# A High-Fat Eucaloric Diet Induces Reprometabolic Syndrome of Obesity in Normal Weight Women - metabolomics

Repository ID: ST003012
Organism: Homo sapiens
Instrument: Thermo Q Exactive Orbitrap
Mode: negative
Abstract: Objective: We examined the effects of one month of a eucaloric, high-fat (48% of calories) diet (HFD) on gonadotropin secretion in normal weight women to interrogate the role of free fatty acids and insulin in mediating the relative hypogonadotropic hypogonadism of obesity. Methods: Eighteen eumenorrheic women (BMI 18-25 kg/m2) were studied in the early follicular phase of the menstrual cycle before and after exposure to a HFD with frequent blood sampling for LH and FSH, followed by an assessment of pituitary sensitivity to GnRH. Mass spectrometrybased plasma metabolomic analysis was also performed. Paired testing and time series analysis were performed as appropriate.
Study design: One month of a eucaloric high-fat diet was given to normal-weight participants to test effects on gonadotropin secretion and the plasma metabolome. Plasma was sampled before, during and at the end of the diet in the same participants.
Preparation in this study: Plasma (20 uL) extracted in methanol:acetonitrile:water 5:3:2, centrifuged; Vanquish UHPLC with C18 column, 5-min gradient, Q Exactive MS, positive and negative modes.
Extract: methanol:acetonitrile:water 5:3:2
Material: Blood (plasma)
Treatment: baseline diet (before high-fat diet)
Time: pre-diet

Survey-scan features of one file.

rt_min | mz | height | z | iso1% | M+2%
1.85 | 310.164 | 6.5e4 | - | - | -
1.85 | 297.037 | 6.1e4 | - | - | -
1.85 | 278.055 | 5.9e4 | - | - | -
1.85 | 74.989 | 5.3e4 | - | - | -
1.85 | 329.109 | 5.3e4 | - | - | -
1.85 | 445.010 | 4.7e4 | - | - | -
1.86 | 343.140 | 3.4e5 | 1 | 17 | -
1.86 | 297.135 | 2.8e5 | 1 | 22 | -
1.86 | 116.923 | 2.4e5 | - | - | -
1.86 | 375.053 | 2.3e5 | - | - | -
1.86 | 101.023 | 2.1e5 | - | - | -
1.86 | 425.130 | 2.0e5 | - | - | -
1.86 | 482.262 | 1.9e5 | - | - | -
1.86 | 423.028 | 1.9e5 | 1 | 26 | -
1.86 | 209.085 | 1.7e5 | - | - | -
1.86 | 116.933 | 1.5e5 | - | - | -
1.86 | 323.039 | 1.4e5 | - | - | -
1.86 | 143.070 | 1.3e5 | - | - | -
1.86 | 435.020 | 1.0e5 | - | - | -
1.86 | 358.014 | 7.2e4 | - | - | -
1.86 | 563.076 | 6.3e4 | - | - | -
1.86 | 174.055 | 6.0e4 | - | - | -
1.86 | 327.094 | 5.7e4 | - | - | -
1.86 | 361.063 | 5.2e4 | - | - | -
1.86 | 293.016 | 4.0e4 | - | - | -
1.86 | 381.048 | 1.5e5 | - | - | -
1.86 | 378.996 | 1.1e5 | - | - | -
1.86 | 343.995 | 1.0e5 | - | - | -
1.86 | 357.156 | 1.0e5 | - | - | -
1.86 | 203.056 | 9.2e4 | - | - | -
1.86 | 322.082 | 5.4e4 | - | - | -
1.87 | 279.049 | 9.9e4 | - | - | -
1.87 | 507.157 | 7.7e4 | - | - | -
1.87 | 571.096 | 7.6e4 | - | - | -
1.87 | 389.068 | 5.8e4 | - | - | -
1.87 | 596.499 | 5.2e4 | - | - | -
1.87 | 99.044 | 4.9e4 | - | - | -
1.87 | 152.967 | 2.9e5 | - | - | -
1.87 | 357.014 | 2.8e5 | - | - | -
1.87 | 180.972 | 2.6e5 | - | - | -
1.87 | 71.271 | 2.4e5 | - | - | -
1.87 | 505.233 | 2.3e5 | - | - | -
1.87 | 353.071 | 2.3e5 | - | - | -
1.87 | 128.034 | 1.9e5 | - | - | -
1.87 | 134.957 | 1.7e5 | - | - | -
1.87 | 76.967 | 1.6e5 | - | - | -
1.87 | 315.182 | 1.5e5 | - | - | -
1.87 | 116.931 | 1.5e5 | - | - | -
1.87 | 521.119 | 1.5e5 | 1 | 53 | -
1.87 | 101.059 | 1.5e5 | - | - | -
1.87 | 243.071 | 1.3e5 | - | - | -
1.87 | 367.086 | 1.2e5 | - | - | -
1.87 | 268.072 | 1.1e5 | - | - | -
1.87 | 309.062 | 9.7e4 | - | - | -
1.87 | 369.045 | 9.5e4 | - | - | -
1.87 | 65.141 | 9.0e4 | - | - | -
1.87 | 289.077 | 8.9e4 | - | - | -
1.87 | 141.985 | 7.9e4 | - | - | -
1.87 | 303.073 | 7.7e4 | - | - | -
1.87 | 262.059 | 7.0e4 | - | - | -
1.87 | 337.009 | 6.4e4 | - | - | -
1.87 | 122.024 | 5.6e4 | - | - | -
1.87 | 77.968 | 4.5e4 | - | - | -
1.88 | 129.054 | 2.6e5 | - | - | -
1.88 | 517.270 | 1.3e5 | - | - | -
1.88 | 215.165 | 1.2e5 | - | - | -
1.88 | 489.147 | 1.1e5 | - | - | -
1.88 | 269.212 | 8.5e4 | - | - | -
1.88 | 74.775 | 7.4e4 | - | - | -
1.88 | 662.332 | 7.0e4 | - | - | -
1.88 | 243.078 | 6.9e4 | - | - | -
1.88 | 115.006 | 6.0e4 | - | - | -
1.88 | 134.024 | 5.7e4 | - | - | -
1.88 | 321.081 | 3.3e5 | - | - | -
1.88 | 276.054 | 3.0e5 | 1 | 19 | 31
1.88 | 281.089 | 2.4e5 | - | - | -
1.88 | 780.416 | 1.8e5 | 1 | 45 | -
1.88 | 537.238 | 1.1e5 | - | - | -
1.88 | 185.154 | 1.1e5 | - | - | -
1.88 | 223.046 | 8.8e4 | - | - | -
1.88 | 271.228 | 8.1e4 | - | - | -
1.88 | 120.941 | 7.3e4 | - | - | -
1.88 | 734.412 | 6.5e4 | - | - | -
1.88 | 116.961 | 6.2e4 | - | - | -
1.88 | 131.070 | 5.4e4 | - | - | -
1.88 | 511.130 | 4.8e4 | - | - | -
1.89 | 115.075 | 3.0e5 | - | - | -
1.89 | 118.931 | 2.4e5 | - | - | -
1.89 | 297.065 | 2.0e5 | - | - | -
1.89 | 182.988 | 1.7e5 | - | - | -
1.89 | 524.300 | 1.7e5 | 1 | 24 | -
1.89 | 222.066 | 1.6e5 | - | - | -
1.89 | 704.379 | 1.1e5 | - | - | -
1.89 | 324.094 | 1.1e5 | - | - | -
1.89 | 215.009 | 8.4e4 | - | - | -
1.89 | 360.066 | 7.8e4 | - | - | -
1.89 | 249.116 | 7.8e4 | - | - | -
1.89 | 137.023 | 7.1e4 | - | - | -
1.89 | 164.082 | 6.5e4 | - | - | -
1.89 | 636.389 | 6.0e4 | - | - | -
